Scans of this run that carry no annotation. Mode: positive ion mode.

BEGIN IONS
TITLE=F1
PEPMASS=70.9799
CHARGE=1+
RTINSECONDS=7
70.9797 999
53.0365 231
56.9651 55
END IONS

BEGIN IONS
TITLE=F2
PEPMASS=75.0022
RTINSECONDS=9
75.0031 999
65.9792 104
END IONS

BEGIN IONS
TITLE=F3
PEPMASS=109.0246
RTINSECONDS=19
109.0248 999
90.9783 229
79.0132 197
99.9545 117
90.9662 101
107.0089 83
80.9915 82
99.9695 34
59.0080 30
64.9963 15
84.9592 11
99.9812 10
91.0182 9
105.0084 7
END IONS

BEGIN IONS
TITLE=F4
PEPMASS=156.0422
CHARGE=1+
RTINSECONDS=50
156.0423 999
78.9834 687
119.9539 525
112.0530 463
95.0074 422
83.9294 405
85.9431 320
120.0138 229
94.9592 170
79.0053 56
112.0742 53
85.9585 50
95.0350 24
79.0162 24
END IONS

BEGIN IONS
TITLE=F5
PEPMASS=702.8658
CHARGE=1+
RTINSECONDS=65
226.9525 999
362.9272 415
158.9637 169
430.9162 167
90.9766 129
294.9391 60
566.8889 57
498.8986 36
END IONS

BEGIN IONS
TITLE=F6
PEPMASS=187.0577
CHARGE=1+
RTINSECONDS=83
187.0569 999
68.0489 666
85.0864 303
END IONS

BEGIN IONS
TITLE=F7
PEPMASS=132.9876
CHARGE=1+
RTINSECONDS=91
98.0966 999
114.0702 913
69.0306 809
END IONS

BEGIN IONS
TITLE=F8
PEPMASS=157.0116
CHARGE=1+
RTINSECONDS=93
102.9433 999
85.0772 882
128.0832 579
60.0427 349
92.9000 172
120.9494 105
END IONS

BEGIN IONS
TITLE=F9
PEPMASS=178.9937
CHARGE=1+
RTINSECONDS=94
132.9852 999
62.9809 803
132.0792 760
178.9970 750
116.9886 670
78.9215 184
89.0038 151
118.9728 47
END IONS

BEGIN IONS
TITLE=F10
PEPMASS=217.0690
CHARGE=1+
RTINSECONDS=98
217.0696 999
96.9201 206
75.8905 18
END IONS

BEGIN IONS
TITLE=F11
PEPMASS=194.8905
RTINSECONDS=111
135.0027 999
194.8908 778
176.9302 108
82.9442 64
159.1417 24
176.8645 21
END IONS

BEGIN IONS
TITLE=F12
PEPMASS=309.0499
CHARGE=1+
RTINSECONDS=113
173.0125 999
128.9859 923
135.0027 571
219.0182 555
164.9790 248
210.9862 214
100.9906 213
145.0161 187
174.9899 132
218.9285 130
201.0097 126
80.9506 89
146.9948 66
175.0186 63
END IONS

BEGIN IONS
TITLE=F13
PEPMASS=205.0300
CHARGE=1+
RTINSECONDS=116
85.0285 999
133.0087 897
114.9973 828
86.0326 361
169.0062 351
60.0795 196
61.0850 158
96.9938 137
145.0981 136
105.0134 133
187.0152 116
115.0489 98
146.0486 75
159.0232 50
END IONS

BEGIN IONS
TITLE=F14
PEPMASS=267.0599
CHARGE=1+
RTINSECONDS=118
267.0588 999
84.9588 238
132.9888 225
96.9222 220
164.9271 217
100.9909 179
130.9788 176
128.9887 161
136.9322 155
104.9924 137
130.0493 117
234.9062 56
168.9189 52
135.0022 45
END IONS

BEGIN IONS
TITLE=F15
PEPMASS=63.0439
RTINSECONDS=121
62.9626 999
62.9895 851
63.0071 479
63.0260 260
63.0499 28
63.2764 24
63.4009 23
63.0617 17
END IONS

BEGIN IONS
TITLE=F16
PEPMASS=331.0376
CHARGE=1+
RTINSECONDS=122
168.9827 999
241.0025 949
195.0084 934
196.9839 728
150.9810 591
128.9859 509
173.0125 440
222.9954 420
240.9124 400
201.0034 324
181.9315 319
240.8568 280
219.0221 266
211.1044 242
END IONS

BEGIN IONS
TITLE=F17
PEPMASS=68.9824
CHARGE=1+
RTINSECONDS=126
59.9635 999
68.9811 672
59.9923 52
63.6647 35
60.0161 33
END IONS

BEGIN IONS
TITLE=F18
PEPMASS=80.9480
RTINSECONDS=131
80.9477 999
62.9803 8
END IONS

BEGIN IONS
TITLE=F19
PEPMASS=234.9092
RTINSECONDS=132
234.9084 999
157.0482 138
216.9473 109
136.9321 104
97.0308 100
163.0131 67
80.9459 61
216.8640 37
82.9472 30
196.9689 25
188.8781 23
174.9931 11
97.0529 10
136.9758 6
END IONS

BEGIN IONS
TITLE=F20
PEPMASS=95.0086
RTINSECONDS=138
95.0094 999
76.9266 518
64.9991 364
92.9942 339
76.9630 326
56.9644 159
75.0003 111
74.9713 92
76.9967 55
67.9143 37
END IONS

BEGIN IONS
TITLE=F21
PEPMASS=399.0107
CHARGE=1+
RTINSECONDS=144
206.9830 999
124.9916 258
293.0205 176
186.9919 156
267.0040 146
98.9773 88
84.9588 79
295.0004 76
126.9691 74
169.0345 66
265.0236 65
230.9804 63
168.9810 47
381.0262 45
END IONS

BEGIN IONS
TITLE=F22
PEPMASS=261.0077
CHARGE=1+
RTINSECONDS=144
127.0237 999
206.9829 745
83.0337 511
153.0001 444
180.9980 405
211.0042 323
85.0109 323
99.0289 280
154.0052 254
68.9813 250
168.9964 244
109.0131 213
125.0117 201
188.9283 186
END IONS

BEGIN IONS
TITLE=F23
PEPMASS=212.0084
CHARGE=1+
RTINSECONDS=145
92.9916 999
96.9949 639
166.9657 420
115.9822 402
92.0035 395
105.9809 377
70.9970 374
59.0485 341
156.9945 320
124.9916 317
115.9922 296
149.9891 262
56.9630 261
76.9797 255
END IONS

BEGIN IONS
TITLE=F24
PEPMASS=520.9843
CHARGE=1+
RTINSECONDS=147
230.9825 999
404.9983 425
186.9929 383
423.0093 362
256.9947 320
342.9980 270
361.0009 256
168.9799 254
334.9328 243
185.0464 220
136.9299 206
328.9616 205
315.9761 159
211.0260 144
END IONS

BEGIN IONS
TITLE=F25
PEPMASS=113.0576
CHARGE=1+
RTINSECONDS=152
95.0066 999
58.0643 430
69.0014 368
96.0089 358
94.9873 313
80.0485 228
94.9658 168
78.9516 145
95.0358 43
95.0571 41
END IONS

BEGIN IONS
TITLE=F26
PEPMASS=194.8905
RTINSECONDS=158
194.8900 999
135.0433 573
84.9586 314
176.9353 289
176.9980 278
150.9619 160
176.9708 76
192.2280 66
87.0769 58
141.0100 58
135.1047 28
85.0071 17
84.9881 11
END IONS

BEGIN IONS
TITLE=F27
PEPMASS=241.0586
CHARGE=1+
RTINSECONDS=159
61.0397 999
181.0265 683
98.9883 96
84.9598 68
84.0820 33
76.9242 29
58.0660 25
83.0482 20
END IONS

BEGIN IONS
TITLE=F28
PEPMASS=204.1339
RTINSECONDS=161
204.1346 999
185.9875 139
139.9240 82
158.1262 42
160.8972 35
87.8795 7
END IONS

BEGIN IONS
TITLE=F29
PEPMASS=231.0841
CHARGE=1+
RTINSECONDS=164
195.0478 999
231.0872 952
141.0016 798
154.9517 715
213.0581 712
155.9061 667
187.9007 648
151.0627 530
158.9000 507
169.0675 490
194.9647 481
195.9877 453
140.0010 434
166.9606 426
END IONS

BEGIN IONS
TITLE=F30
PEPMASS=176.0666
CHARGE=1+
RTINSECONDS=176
176.0638 999
123.9094 365
88.0425 251
88.0757 237
70.0642 231
98.9623 221
126.9654 181
56.9654 141
129.9889 139
136.9298 99
84.9592 82
130.1652 77
143.1598 31
END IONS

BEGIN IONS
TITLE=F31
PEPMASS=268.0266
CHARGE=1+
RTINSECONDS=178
136.9316 999
136.0635 138
137.0458 128
230.0002 88
199.9265 61
250.9959 48
145.8291 32
178.0358 22
136.9940 21
END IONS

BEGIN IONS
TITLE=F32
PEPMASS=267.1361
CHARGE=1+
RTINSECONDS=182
267.1329 999
130.0860 596
84.0819 519
96.0463 300
136.9308 238
249.1202 234
86.0942 223
216.8971 193
172.0960 192
234.9068 175
149.0187 167
222.8356 167
179.1149 167
222.8544 147
END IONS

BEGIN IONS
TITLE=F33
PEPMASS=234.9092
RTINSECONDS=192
234.9079 999
189.0064 374
198.8522 201
216.9669 157
216.9361 157
175.0993 154
112.9916 153
184.8334 128
191.0257 123
124.9904 110
72.8820 94
157.0796 79
184.9754 49
216.8940 33
END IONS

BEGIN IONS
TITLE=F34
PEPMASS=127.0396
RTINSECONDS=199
127.0361 999
109.0252 173
95.0106 122
108.9541 95
57.0325 89
92.9947 65
84.9590 38
101.9506 27
94.9743 20
54.0240 16
107.0265 15
95.0333 7
57.0693 5
END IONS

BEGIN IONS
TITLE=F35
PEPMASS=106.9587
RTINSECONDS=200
74.9305 999
106.9578 836
77.0172 590
88.9537 571
89.0411 249
97.9598 238
75.0013 216
88.9900 174
87.9436 123
79.0548 97
89.0176 66
END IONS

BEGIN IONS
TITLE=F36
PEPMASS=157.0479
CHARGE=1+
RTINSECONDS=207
92.9008 999
136.9327 782
120.9514 565
140.0706 114
120.0364 76
92.9429 22
END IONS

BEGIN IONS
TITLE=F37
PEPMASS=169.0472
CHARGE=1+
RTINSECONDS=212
136.9305 999
118.9205 688
84.9569 148
103.0106 113
132.8863 113
136.9733 89
99.0438 88
151.0350 81
97.0154 78
118.9998 64
123.0051 61
106.9433 49
104.9265 41
56.9627 29
END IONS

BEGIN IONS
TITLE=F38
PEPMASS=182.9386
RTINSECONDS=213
136.9313 999
182.9357 775
150.9308 163
154.8791 57
108.9871 46
164.9677 33
END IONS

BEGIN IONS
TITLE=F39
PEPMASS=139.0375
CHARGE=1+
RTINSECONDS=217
74.9304 999
120.9526 782
88.9524 752
92.8990 462
90.9953 377
80.9468 343
84.9596 316
121.0037 280
118.9157 277
92.9498 269
128.9579 244
75.0036 235
77.0144 183
97.0773 178
END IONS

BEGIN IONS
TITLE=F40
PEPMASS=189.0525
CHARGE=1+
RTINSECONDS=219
100.9902 999
56.9639 702
84.9608 400
143.1240 279
170.9427 266
139.0271 219
145.0188 157
143.0009 141
156.9549 139
138.9612 139
152.9786 132
170.9153 131
171.0660 125
127.9453 123
END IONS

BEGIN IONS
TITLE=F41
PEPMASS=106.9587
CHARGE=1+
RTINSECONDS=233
75.0021 999
59.0069 656
74.9308 581
77.0177 183
88.9517 180
89.0176 131
60.9852 105
79.0540 92
70.9811 81
97.9577 80
78.9827 43
76.9270 29
END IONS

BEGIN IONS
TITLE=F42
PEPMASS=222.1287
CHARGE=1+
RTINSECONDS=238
222.1268 999
204.0636 139
74.9289 132
160.9082 127
86.9619 122
167.9088 113
152.9573 99
176.8875 98
204.8812 55
76.9266 38
171.9743 35
163.0762 29
189.9699 27
160.9353 17
END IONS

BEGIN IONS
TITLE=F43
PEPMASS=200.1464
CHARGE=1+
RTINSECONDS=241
182.1353 999
200.1455 828
142.1033 803
136.9312 469
98.0950 332
123.9682 284
118.9189 209
67.9978 126
70.9788 123
155.9011 118
114.0722 100
164.9326 98
125.0758 89
80.9465 76
END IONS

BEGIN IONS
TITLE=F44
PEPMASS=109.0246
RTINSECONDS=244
109.0257 999
79.0134 341
90.9791 248
76.9294 242
90.9035 91
80.9812 68
80.9899 60
77.0610 16
94.0757 11
91.1146 9
END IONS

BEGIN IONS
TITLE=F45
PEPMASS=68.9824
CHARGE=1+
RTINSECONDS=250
68.9959 999
69.0270 53
END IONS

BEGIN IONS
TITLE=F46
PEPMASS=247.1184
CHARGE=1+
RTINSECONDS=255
215.0906 999
247.1172 387
191.8998 135
178.8958 109
211.0013 100
168.8652 75
196.9875 65
173.0117 62
109.0122 59
197.9063 58
170.9225 53
165.8711 51
140.9128 51
196.8920 50
END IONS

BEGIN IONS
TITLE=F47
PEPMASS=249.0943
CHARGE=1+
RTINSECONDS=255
129.0149 999
198.9310 886
231.0822 736
52.9982 631
216.9399 598
173.9178 571
178.9611 536
199.0131 520
217.9848 510
112.0466 496
184.9564 490
156.0279 463
213.0141 402
230.9354 397
END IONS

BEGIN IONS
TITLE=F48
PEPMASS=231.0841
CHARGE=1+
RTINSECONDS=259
231.0830 999
85.0286 756
198.9226 143
187.0566 142
194.8594 139
127.0042 128
180.9374 106
152.9867 103
183.0132 97
182.9385 89
129.0013 87
212.9504 81
56.9658 77
156.8917 65
END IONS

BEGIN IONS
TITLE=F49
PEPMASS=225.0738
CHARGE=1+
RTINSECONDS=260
206.8954 999
84.9586 901
225.0725 833
182.1054 824
82.9827 752
189.0393 709
164.9955 686
140.1391 585
178.9132 579
96.0434 568
98.0976 553
207.1560 523
134.9422 486
178.9504 414
END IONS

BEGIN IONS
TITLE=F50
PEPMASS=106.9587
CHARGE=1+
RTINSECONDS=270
74.9306 999
75.0025 977
59.0072 696
88.9526 260
89.0193 244
77.0148 133
78.9839 94
63.0025 62
79.0537 49
84.9565 44
59.0309 43
75.1047 38
60.9856 34
END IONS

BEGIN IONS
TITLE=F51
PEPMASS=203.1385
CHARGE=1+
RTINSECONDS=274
152.9782 999
166.9976 455
86.0946 389
122.9692 388
132.1030 358
84.9610 229
129.9918 170
56.9665 159
112.9913 139
138.9620 135
106.9766 135
136.9343 133
170.9905 132
139.9451 131
END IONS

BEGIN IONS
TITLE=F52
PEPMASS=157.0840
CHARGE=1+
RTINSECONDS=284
84.9592 999
111.0071 634
92.9749 462
74.9302 448
120.9526 361
108.9389 292
82.0015 282
115.0448 234
92.9010 144
124.9283 126
102.9531 119
84.9817 70
END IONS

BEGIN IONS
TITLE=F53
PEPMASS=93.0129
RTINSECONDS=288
93.0134 999
75.0023 167
83.9873 93
60.9880 37
84.9595 35
74.9283 18
END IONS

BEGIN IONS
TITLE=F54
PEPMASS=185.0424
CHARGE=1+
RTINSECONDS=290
152.9797 999
120.9530 743
122.9696 597
118.9206 445
138.9630 430
136.9846 408
125.0605 369
103.0097 271
167.0677 270
156.8877 264
156.9564 259
121.8736 108
154.9968 108
74.9311 61
END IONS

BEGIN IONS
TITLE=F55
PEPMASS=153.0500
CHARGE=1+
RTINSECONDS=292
120.9532 999
88.9534 944
98.9679 702
120.9324 697
104.9561 640
90.9954 603
105.0115 603
116.9304 544
83.0488 504
72.9885 457
125.9700 426
135.0254 396
122.9721 372
137.1050 351
END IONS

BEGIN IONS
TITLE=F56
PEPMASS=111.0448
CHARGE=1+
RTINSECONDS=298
93.0001 999
62.9888 985
74.9294 479
78.9828 430
92.9675 372
76.9276 309
92.9501 188
60.9518 169
63.9408 104
55.0514 104
98.9726 72
84.9580 51
END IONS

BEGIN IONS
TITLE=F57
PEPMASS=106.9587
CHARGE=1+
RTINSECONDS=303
74.9309 999
75.0019 628
88.9540 530
89.0190 470
59.0070 314
77.0181 289
88.9091 143
78.9856 72
79.0562 62
78.9516 59
84.9594 53
74.9732 50
56.9638 29
68.9787 26
END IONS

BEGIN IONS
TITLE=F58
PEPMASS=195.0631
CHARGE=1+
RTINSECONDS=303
84.9591 999
120.9508 245
174.9764 203
150.8703 189
145.0079 178
64.9763 151
58.9407 137
59.0482 130
162.9142 126
106.0729 118
112.9906 107
116.9878 106
113.9582 94
164.9781 93
END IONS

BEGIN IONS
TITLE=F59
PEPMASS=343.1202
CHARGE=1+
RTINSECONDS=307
209.0262 999
173.0486 548
307.1414 351
171.0302 77
249.1011 77
189.0487 73
187.1422 55
267.8483 54
261.1028 51
279.8302 37
305.1288 37
139.0084 34
275.0813 34
231.0037 32
END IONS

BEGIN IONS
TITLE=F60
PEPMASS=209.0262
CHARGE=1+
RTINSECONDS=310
56.9646 999
115.0052 866
84.9597 745
171.0324 645
173.0485 611
172.9354 357
156.9315 292
176.9612 224
148.9701 202
190.8511 188
154.9629 169
140.9336 165
164.9472 138
101.0162 86
END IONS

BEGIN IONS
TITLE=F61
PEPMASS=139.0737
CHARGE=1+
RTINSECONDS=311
74.9311 999
90.9986 161
121.0065 148
107.0264 97
108.9668 81
88.9504 76
88.9950 74
102.9796 74
118.9217 73
75.0002 70
68.0467 65
108.0177 62
91.0209 57
91.0333 51
END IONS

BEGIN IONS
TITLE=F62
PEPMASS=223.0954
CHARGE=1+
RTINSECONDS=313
223.0928 999
147.0223 532
128.9431 426
172.9411 378
152.9020 371
175.0234 324
156.9341 319
84.9573 318
152.9218 307
156.9111 292
115.0327 292
60.9560 231
160.9592 211
144.0635 211
END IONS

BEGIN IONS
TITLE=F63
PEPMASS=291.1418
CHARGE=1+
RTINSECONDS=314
259.1156 999
291.1428 654
157.0832 327
220.8789 78
149.9763 65
227.0162 63
236.8657 60
98.9773 59
219.0502 57
145.0180 56
229.9139 55
258.9881 50
222.9190 46
220.9514 43
END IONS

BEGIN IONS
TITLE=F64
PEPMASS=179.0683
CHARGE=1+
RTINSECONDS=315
84.9607 999
58.0620 286
113.0237 247
148.9727 194
143.0437 162
130.9545 153
80.9905 137
67.9309 121
161.0195 111
134.9125 97
103.0135 95
134.9411 94
123.9587 88
120.9537 81
END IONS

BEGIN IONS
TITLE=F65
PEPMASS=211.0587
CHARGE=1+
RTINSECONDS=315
84.9601 999
173.0458 861
108.9595 558
100.9536 515
56.9643 383
178.8862 370
125.0295 354
193.0103 329
192.9416 299
82.9788 232
182.9377 220
80.9448 200
178.9604 188
166.9389 187
END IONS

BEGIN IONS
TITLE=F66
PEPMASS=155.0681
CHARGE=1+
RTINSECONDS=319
95.0087 999
123.0027 338
76.9967 306
122.9298 234
136.9350 224
90.9027 210
95.0338 189
90.9782 168
106.9560 167
122.9487 156
92.9910 133
84.9600 114
137.0321 92
73.0743 92
END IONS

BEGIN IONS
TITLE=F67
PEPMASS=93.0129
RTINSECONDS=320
93.0128 999
75.0022 188
74.9307 67
62.9924 59
84.9606 56
76.9695 50
90.9957 22
END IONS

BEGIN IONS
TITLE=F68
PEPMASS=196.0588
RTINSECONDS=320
196.0595 999
143.9396 248
178.8826 136
131.9045 136
186.9373 125
133.9011 91
163.9718 88
152.0545 88
161.0943 83
177.8967 63
164.9447 46
131.9497 40
151.1519 39
164.0343 38
END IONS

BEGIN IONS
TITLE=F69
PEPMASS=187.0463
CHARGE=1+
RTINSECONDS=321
68.9816 999
136.9302 361
84.9589 179
150.9152 139
57.0704 95
138.9807 87
74.9289 84
125.0443 82
123.0793 78
122.9523 70
114.0967 69
168.9910 65
143.0239 62
143.0541 60
END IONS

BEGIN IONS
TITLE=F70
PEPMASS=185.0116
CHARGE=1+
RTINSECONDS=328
123.0122 999
167.0031 413
56.9632 335
120.9957 280
152.9798 254
120.9519 220
167.1030 174
113.0594 170
152.9026 161
55.9316 152
136.9834 145
68.9955 134
182.9106 120
104.9602 96
END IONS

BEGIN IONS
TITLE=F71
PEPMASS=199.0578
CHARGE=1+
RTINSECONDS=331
120.9537 999
84.9618 470
150.9624 434
122.9700 406
148.9492 390
167.0493 254
135.0187 231
137.0354 213
166.9599 206
157.9308 205
140.9524 183
57.0338 181
116.9325 180
121.1321 140
END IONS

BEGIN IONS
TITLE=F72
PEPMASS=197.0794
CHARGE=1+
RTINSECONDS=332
146.9575 999
87.0293 652
178.9792 639
164.9689 490
179.0670 388
68.9789 370
178.9072 306
118.9215 305
104.9845 288
152.8660 252
136.9288 240
140.9168 231
134.9682 217
98.9796 184
END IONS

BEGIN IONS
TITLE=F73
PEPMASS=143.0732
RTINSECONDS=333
143.0732 999
58.9523 73
83.0211 69
125.0580 63
92.9752 48
84.9585 48
110.9848 46
125.0025 33
113.8401 11
83.0451 6
END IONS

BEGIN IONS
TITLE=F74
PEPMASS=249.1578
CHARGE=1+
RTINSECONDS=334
249.1565 999
198.9323 344
185.0249 219
80.9989 217
153.0518 189
84.9578 160
216.8693 146
171.0312 146
115.0964 126
230.9083 125
174.8801 122
202.9082 112
181.9664 111
212.8684 99
END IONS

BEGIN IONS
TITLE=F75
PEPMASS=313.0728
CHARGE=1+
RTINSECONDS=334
277.0965 999
233.0693 482
189.0437 118
145.0162 94
END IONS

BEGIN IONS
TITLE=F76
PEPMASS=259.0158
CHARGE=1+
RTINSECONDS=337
169.0160 999
197.0105 836
150.9703 769
168.9958 510
122.9745 468
161.0602 421
194.8580 321
84.9974 291
152.9875 289
160.9888 275
111.0435 269
58.0675 262
139.0505 257
166.9563 236
END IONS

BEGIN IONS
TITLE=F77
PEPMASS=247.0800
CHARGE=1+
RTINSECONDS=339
85.0290 999
229.0677 916
170.9265 329
188.0991 288
215.0369 215
86.9670 210
156.9186 197
186.1103 197
127.0355 193
178.9782 181
146.0607 167
187.0924 166
210.9979 149
228.9053 136
END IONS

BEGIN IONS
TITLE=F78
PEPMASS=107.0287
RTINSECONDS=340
107.0282 999
74.9311 365
88.9547 161
97.9588 155
77.0174 103
75.0007 80
70.9963 53
78.9968 35
92.9909 27
89.0178 20
88.9840 8
74.9644 8
END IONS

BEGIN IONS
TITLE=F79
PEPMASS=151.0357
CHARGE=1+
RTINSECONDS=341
103.0147 999
88.9993 692
133.0232 447
119.0114 262
84.9582 239
86.9637 223
107.0198 149
75.0012 139
74.9282 136
73.0670 135
94.9645 102
101.0085 97
88.9683 92
56.9637 90
END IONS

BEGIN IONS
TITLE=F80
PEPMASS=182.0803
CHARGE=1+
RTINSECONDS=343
182.0799 999
131.9443 412
84.9617 400
113.9738 172
125.1089 165
76.0030 134
118.9348 83
151.9220 79
84.9876 45
161.2044 40
131.9686 36
136.9298 33
135.9504 32
164.0117 26
END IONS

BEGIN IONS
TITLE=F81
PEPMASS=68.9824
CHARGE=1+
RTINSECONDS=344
59.4697 999
END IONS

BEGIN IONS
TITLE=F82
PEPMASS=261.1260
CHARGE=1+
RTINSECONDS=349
210.9743 999
84.9615 303
229.1038 266
157.0524 213
242.9438 211
97.0651 192
228.9703 182
210.9283 174
181.0255 158
211.0652 154
164.9682 145
196.8560 141
242.9187 137
113.0062 134
END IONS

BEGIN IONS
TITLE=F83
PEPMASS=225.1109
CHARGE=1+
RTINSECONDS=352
160.9406 999
156.9538 596
174.9628 593
135.0670 531
88.9530 478
84.9618 389
125.0195 352
188.9093 345
206.9243 318
116.9334 295
206.9121 292
121.0233 255
197.9210 236
207.0625 235
END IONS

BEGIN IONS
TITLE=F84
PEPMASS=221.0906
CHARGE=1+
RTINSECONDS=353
221.0896 999
84.9592 988
170.9440 392
142.9490 341
203.0582 310
160.9573 284
128.9842 170
139.0032 124
136.9274 111
112.9667 111
115.0409 72
117.9061 54
74.9311 53
END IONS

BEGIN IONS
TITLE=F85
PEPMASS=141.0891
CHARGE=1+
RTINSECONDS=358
79.0128 999
95.0106 447
122.9136 361
76.9286 350
92.9894 297
80.9909 245
113.9521 205
108.9258 96
141.0884 61
END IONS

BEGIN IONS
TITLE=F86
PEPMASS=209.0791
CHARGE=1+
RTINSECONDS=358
209.0775 999
84.9604 710
128.9669 303
146.9357 228
74.9310 182
191.0496 167
165.0210 132
190.9433 128
162.9675 112
158.9893 109
181.8766 93
160.9139 83
190.9627 71
147.0216 63
END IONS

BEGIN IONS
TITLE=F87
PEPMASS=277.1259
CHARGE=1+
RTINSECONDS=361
142.0604 999
155.0677 920
277.1267 763
259.1159 759
83.0102 542
171.0661 489
226.9038 420
84.9585 347
227.8968 323
112.0496 274
258.9436 269
189.0442 264
164.8718 244
199.0127 236
END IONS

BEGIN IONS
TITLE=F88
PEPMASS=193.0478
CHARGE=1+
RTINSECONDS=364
84.9594 999
109.0063 452
147.0061 276
55.0559 269
104.9938 242
131.0349 239
140.0014 222
174.9203 171
128.9653 136
129.0226 135
146.9306 120
133.0246 109
83.0076 97
174.9698 90
END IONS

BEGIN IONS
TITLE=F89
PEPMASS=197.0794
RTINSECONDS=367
197.0825 999
83.0213 519
137.0565 386
164.9707 158
164.9447 149
178.9514 121
179.0337 120
136.9389 110
187.9465 97
164.9945 75
132.8896 69
132.9048 67
139.0492 66
179.0643 54
END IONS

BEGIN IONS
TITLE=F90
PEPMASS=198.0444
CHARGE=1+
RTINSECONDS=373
84.9590 999
152.0379 629
74.9296 225
198.0448 203
166.0461 94
138.9622 57
154.8617 47
180.1738 43
70.1040 40
70.9780 40
180.0634 39
147.9567 31
180.9770 30
58.0618 30
END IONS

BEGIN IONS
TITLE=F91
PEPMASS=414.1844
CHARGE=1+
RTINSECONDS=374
301.1002 999
188.0149 260
265.1227 162
80.9473 54
342.8413 44
302.1002 40
377.8783 30
240.0529 28
END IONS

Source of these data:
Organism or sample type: Mus musculus
Acquired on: 6545 Q-TOF LC/MS
Study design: Bronchoalveolar lavage fluid from mice with or without induced acute respiratory distress syndrome (ARDS) was profiled by untargeted LC-MS/MS. ARDS mice received sham, LPS, or engineered extracellular vesicles (IL4 or IL10) treatments, compared with healthy controls.
Sample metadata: extract: chloroform-methanol-water (1:3:1); latitude and longitude as deposited: 40.00 N, 83.02 W; treatment: ARDS, LPS; health: ARDS; material: bronchoalveolar lavage fluid
Project: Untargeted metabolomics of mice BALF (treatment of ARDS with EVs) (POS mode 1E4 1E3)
